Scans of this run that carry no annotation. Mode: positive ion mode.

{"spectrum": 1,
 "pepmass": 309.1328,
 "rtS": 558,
 "productMz": [174.0138,175.1122,243.9427,309.1311],
 "I": [312,255,248,999]}

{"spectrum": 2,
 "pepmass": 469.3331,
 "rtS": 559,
 "productMz": [158.9690,171.0202,206.8354,216.9121,298.3496,315.1554,329.1713,330.1735,334.3026,363.2268,369.2252,400.9012,404.9174,429.3438,430.3705,449.8209,453.3499,466.3535,466.5317,467.3586,467.5268,469.3273],
 "I": [196,192,134,241,125,210,210,250,223,201,174,187,120,205,165,178,143,263,152,161,464,999]}

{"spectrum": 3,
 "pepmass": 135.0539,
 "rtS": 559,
 "productMz": [85.0365,110.0971,121.0937,135.0516],
 "I": [127,112,455,999]}

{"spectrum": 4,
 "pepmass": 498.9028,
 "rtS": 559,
 "productMz": [90.9759,158.9163,158.9616,210.0109,226.9527,226.9914,227.9543,228.9652,233.0849,235.7890,265.9669,294.9404,298.2773,326.3010,352.1457,362.9239,363.9207,379.0733,429.3436,430.7583,456.8289,458.3605],
 "I": [222,107,122,148,999,107,138,140,94,153,110,173,94,168,115,324,130,150,117,107,97,102]}

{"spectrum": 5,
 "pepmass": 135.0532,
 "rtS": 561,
 "productMz": [121.0871,135.0548],
 "I": [528,999]}

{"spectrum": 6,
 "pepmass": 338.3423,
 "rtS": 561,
 "productMz": [93.0712,97.0658,107.0837,123.1111,132.9894,146.9719,165.1591,172.1689,184.1666,212.1983,220.2168,238.7820,268.9918,292.1807,292.8917,299.1674,303.3340,322.3168,338.3456],
 "I": [189,199,199,250,245,46,224,194,255,189,194,82,250,127,204,138,199,178,999]}

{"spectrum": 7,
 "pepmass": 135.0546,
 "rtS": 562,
 "productMz": [121.0869,135.0519],
 "I": [309,999]}

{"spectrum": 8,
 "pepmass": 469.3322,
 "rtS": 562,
 "productMz": [129.9880,197.9901,215.1547,226.9522,291.2259,301.1208,330.2269,339.3353,402.3072,422.3574,432.8611,437.9324,450.3936,456.2160,464.8032,466.2837,466.5383,466.8164,467.2966,467.3770,467.5428,469.3328],
 "I": [416,392,583,274,404,369,357,392,595,547,357,345,369,488,511,428,428,690,606,476,404,999]}

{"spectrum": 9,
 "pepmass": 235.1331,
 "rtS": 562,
 "productMz": [86.1016,96.1001,151.0333,188.0790,210.8934,212.8997,214.0039,214.8893,235.1319],
 "I": [323,207,207,300,207,300,177,230,999]}

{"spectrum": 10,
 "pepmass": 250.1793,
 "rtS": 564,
 "productMz": [166.8554,192.1321,250.1773],
 "I": [30,146,999]}

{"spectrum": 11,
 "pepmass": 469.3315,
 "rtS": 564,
 "productMz": [107.9745,158.9612,174.2130,200.9509,226.9683,265.9568,291.2294,329.1727,404.3166,422.2759,431.9060,458.2109,462.2857,464.0106,466.5340,467.2895,467.3540,467.3824,467.5346,467.5647,469.3260],
 "I": [260,333,27,110,196,178,164,91,155,100,41,110,100,128,110,128,182,210,205,68,999]}

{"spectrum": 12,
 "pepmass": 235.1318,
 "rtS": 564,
 "productMz": [147.8411,189.8837,191.0639,193.1148,235.1293],
 "I": [366,447,171,349,999]}

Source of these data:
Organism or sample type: Homo sapiens
Instrument: maXis
Run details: clinical group: healthy; method: C18 reverse phase, ESI positive, maXis; material: hand skin swab; extract: ethanol-water (1:1)
Dataset: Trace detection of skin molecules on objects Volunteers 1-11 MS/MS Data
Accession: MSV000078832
